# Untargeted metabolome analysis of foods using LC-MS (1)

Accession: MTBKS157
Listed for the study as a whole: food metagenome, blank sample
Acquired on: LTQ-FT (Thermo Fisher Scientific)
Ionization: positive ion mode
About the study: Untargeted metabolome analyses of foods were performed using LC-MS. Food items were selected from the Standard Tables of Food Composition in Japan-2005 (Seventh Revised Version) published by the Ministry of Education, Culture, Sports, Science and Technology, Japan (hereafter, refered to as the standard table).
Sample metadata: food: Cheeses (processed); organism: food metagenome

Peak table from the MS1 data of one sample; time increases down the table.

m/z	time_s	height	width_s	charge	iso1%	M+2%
348.140	755	5.9e4	14	-	-	-
521.238	759	7.4e5	18	1	25	-
543.220	759	3.0e5	18	-	-	-
261.123	759	2.3e5	18	-	-	-
565.202	759	9.8e4	18	-	-	-
470.731	759	6.5e4	18	-	-	-
378.150	763	7.3e4	14	-	-	-
330.093	763	7.1e4	18	-	-	-
387.187	768	1.3e6	19	1	18	-
409.169	768	1.9e5	19	-	-	-
485.307	768	1.2e5	19	-	-	-
321.129	768	6.2e4	23	-	-	-
762.324	773	3.4e5	20	1	37	-
899.334	773	1.8e5	15	-	-	-
784.308	773	1.6e5	20	-	-	-
326.182	773	1.5e5	15	-	-	-
648.264	773	8.4e4	15	-	-	-
324.206	773	2.3e4	79	-	-	-
877.352	778	4.1e5	15	-	-	-
706.391	778	1.7e5	15	-	-	-
467.224	783	1.3e5	15	-	-	-
754.383	793	4.2e5	30	1	40	-
389.239	793	3.7e5	14	-	-	-
373.240	798	2.7e5	14	-	-	-
391.283	802	3.5e4	59	-	-	-
458.759	806	1.3e6	12	-	-	-
417.245	806	1.3e6	12	-	-	-
460.764	806	1.1e6	12	2	62	-
546.286	806	9.2e5	16	-	-	-
461.194	806	6.3e5	12	-	-	-
307.511	806	6.2e5	12	-	-	-
246.145	806	6.2e5	26	-	-	-
329.181	806	5.2e5	12	-	-	-
498.789	806	5.2e5	12	-	-	-
235.119	806	5.0e5	12	-	-	-
375.187	806	5.0e5	12	1	30	-
562.949	806	4.3e5	16	-	-	-
517.715	806	3.3e5	20	-	-	-
561.190	806	2.8e5	30	-	-	-
962.242	806	2.8e5	20	-	-	-
959.662	806	2.7e5	29	-	-	-
612.643	806	2.6e5	20	-	-	-
673.214	806	2.3e5	29	-	-	-
677.019	806	2.2e5	20	-	-	-
562.067	806	2.0e5	21	-	-	-
1125.870	806	1.9e5	29	-	-	-
517.343	806	1.9e5	20	-	-	-
548.257	806	1.9e5	16	-	-	-
750.202	806	1.9e5	25	-	-	-
461.695	806	1.6e5	16	-	-	-
675.752	806	1.4e5	34	-	-	-
643.346	806	1.4e5	12	-	-	-
470.278	810	1.2e6	17	-	-	-
470.027	810	1.0e6	26	2	46	-
939.047	810	9.7e5	12	2	125	-
690.375	810	9.3e5	12	3	123	-
588.300	810	8.8e5	12	-	-	-
518.284	810	8.3e5	12	-	-	-
376.223	810	3.8e5	12	-	-	-
518.534	810	3.8e5	17	-	-	-
1035.560	810	3.4e5	12	-	-	-
563.835	810	2.0e5	25	-	-	-
763.364	814	9.0e5	30	1	36	12
579.313	814	5.1e5	21	-	-	-
617.324	814	3.2e5	17	-	-	-
515.246	814	2.9e5	21	-	-	-
802.907	814	1.7e5	13	-	-	-
967.414	814	1.4e5	34	-	-	-
309.166	814	1.2e5	17	-	-	-
703.303	814	1.1e5	13	-	-	-
382.186	818	6.3e5	47	2	40	-
390.188	818	4.5e5	22	-	-	-
431.251	818	1.4e5	26	-	-	-
542.041	818	1.0e5	17	-	-	-
785.355	823	1.4e5	51	1	38	-
534.957	823	1.1e5	22	-	-	-
542.293	823	8.1e4	30	-	-	-
796.296	823	6.9e4	35	-	-	-
365.182	823	2.7e4	30	-	-	-
215.139	827	2.7e5	39	1	11	-
259.092	827	2.5e5	18	-	-	-
171.076	827	6.8e4	26	-	-	-
659.025	827	6.5e4	17	-	-	-
332.686	827	6.4e4	35	-	-	-
312.191	827	5.8e4	30	-	-	-
251.106	832	7.1e4	17	-	-	-
429.270	836	6.4e4	21	-	-	-
501.262	836	3.6e4	39	-	-	-
368.948	836	2.8e4	17	-	-	-
451.229	840	6.9e4	30	-	-	-
369.199	840	3.9e4	30	-	-	-
283.128	844	2.2e5	17	-	-	-
559.344	844	1.7e5	30	-	-	-
294.154	844	1.1e5	35	-	-	-
320.182	844	6.3e4	26	-	-	-
401.957	844	6.3e4	39	-	-	-
711.398	848	3.9e5	21	1	35	9
464.180	848	3.5e5	30	1	21	-
689.418	848	3.3e5	21	1	30	-
317.665	848	1.5e5	25	2	32	-
570.229	848	1.1e5	75	2	48	-
719.226	848	1.1e5	109	-	-	-
367.194	853	3.2e5	37	-	-	-
578.291	853	4.1e4	25	-	-	-
357.212	857	4.0e5	66	1	20	-
476.306	857	2.2e5	21	-	-	-
723.398	857	1.1e5	28	-	-	-
701.419	857	9.6e4	25	-	-	-
1120.604	857	6.2e4	37	-	-	-
747.085	857	5.7e4	38	-	-	-
581.206	857	5.4e4	29	-	-	-
132.102	861	2.1e5	24	-	-	-
656.301	861	5.6e4	34	-	-	-
486.162	861	4.5e4	45	-	-	-
343.196	861	3.8e4	21	-	-	-
634.320	865	2.4e5	52	1	40	-
351.175	865	2.1e5	24	1	14	-
173.128	865	1.4e5	29	-	-	-
526.211	865	1.2e5	62	-	-	-
379.194	865	8.7e4	34	-	-	-
964.825	865	7.3e4	55	-	-	-
520.710	865	3.5e4	38	-	-	-
519.206	865	3.4e4	34	-	-	-
599.224	865	2.2e4	48	-	-	-
962.236	869	6.5e4	25	-	-	-
474.217	869	4.8e4	47	-	-	-
464.246	869	3.6e4	150	-	-	-
720.229	877	4.2e4	97	-	-	-
504.229	882	4.3e5	128	1	23	-
619.255	882	3.0e4	117	-	-	-
365.105	882	2.5e4	189	-	-	-
571.229	887	1.7e4	43	-	-	-
636.319	901	1.7e4	24	-	-	-
389.200	958	2.3e4	40	-	-	-
302.180	958	1.8e4	152	-	-	-
602.349	962	1.1e5	155	1	32	-
442.265	967	1.5e5	173	1	25	4
413.265	967	2.1e4	228	1	28	-
301.678	972	5.8e4	152	-	-	-
486.255	977	1.4e5	161	1	24	5
390.186	1017	6.6e4	101	-	-	-
717.339	1024	1.8e4	133	-	-	-
360.212	1028	1.1e5	100	1	18	3
519.227	1041	3.5e4	147	-	-	-
324.206	1092	2.4e4	242	1	22	-
402.245	1110	6.2e4	17	-	-	-
396.143	1114	2.0e4	17	-	-	-
230.982	1119	2.0e4	14	-	-	-
150.058	1124	3.6e5	13	-	-	-
561.192	1127	2.5e5	17	-	-	-
517.713	1127	2.2e5	26	-	-	-
967.410	1127	2.2e5	26	-	-	-
750.199	1127	2.0e5	22	-	-	-
959.669	1127	2.0e5	17	-	-	-
562.071	1127	1.9e5	12	-	-	-
677.019	1127	1.8e5	26	-	-	-
518.833	1127	1.6e5	12	-	-	-
560.319	1127	1.5e5	22	-	-	-
563.835	1127	1.2e5	26	-	-	-
288.203	1132	6.8e5	17	-	-	-
321.439	1132	4.6e5	13	-	-	-
612.643	1132	1.6e5	26	-	-	-
1124.108	1132	1.3e5	30	-	-	-
516.972	1132	1.2e5	22	-	-	-
847.060	1132	5.8e4	35	-	-	-
215.016	1132	3.8e4	39	-	-	-
391.283	1132	3.3e4	290	-	-	-
832.967	1136	1.3e6	14	2	85	-
555.648	1136	1.1e6	14	3	86	-
417.239	1136	9.4e5	14	-	-	-
416.988	1136	9.4e5	14	2	46	-
333.792	1136	2.8e5	14	-	-	-
333.993	1136	2.5e5	14	-	-	-
460.345	1136	3.8e4	35	-	-	-
548.255	1140	1.5e5	14	-	-	-
411.228	1145	3.2e5	13	2	40	-
237.090	1149	1.0e5	18	-	-	-
363.173	1149	1.0e5	13	-	-	-
390.186	1149	7.9e4	53	-	-	-
707.406	1154	4.7e5	22	1	40	-
354.207	1154	4.6e5	13	2	39	-
236.474	1154	2.7e5	13	-	-	-
344.134	1154	3.5e4	18	-	-	-
275.155	1154	3.0e4	17	-	-	-
264.837	1158	2.4e5	18	-	-	-
487.258	1158	4.2e4	39	-	-	-
360.212	1163	1.8e5	36	-	-	-
442.265	1163	1.1e5	44	1	23	-
301.678	1163	7.1e4	27	-	-	-
324.206	1163	2.7e4	31	-	-	-
873.482	1167	2.6e5	18	1	44	-
519.231	1167	9.9e4	31	-	-	-
272.160	1167	5.9e4	27	-	-	-
635.278	1172	8.6e4	16	-	-	-
474.253	1172	4.8e4	44	-	-	-
609.335	1172	4.3e4	25	-	-	-
657.263	1176	4.2e4	13	-	-	-
132.102	1180	2.1e5	30	-	-	-
173.128	1180	1.2e5	35	-	-	-
589.170	1180	1.2e5	13	-	-	-
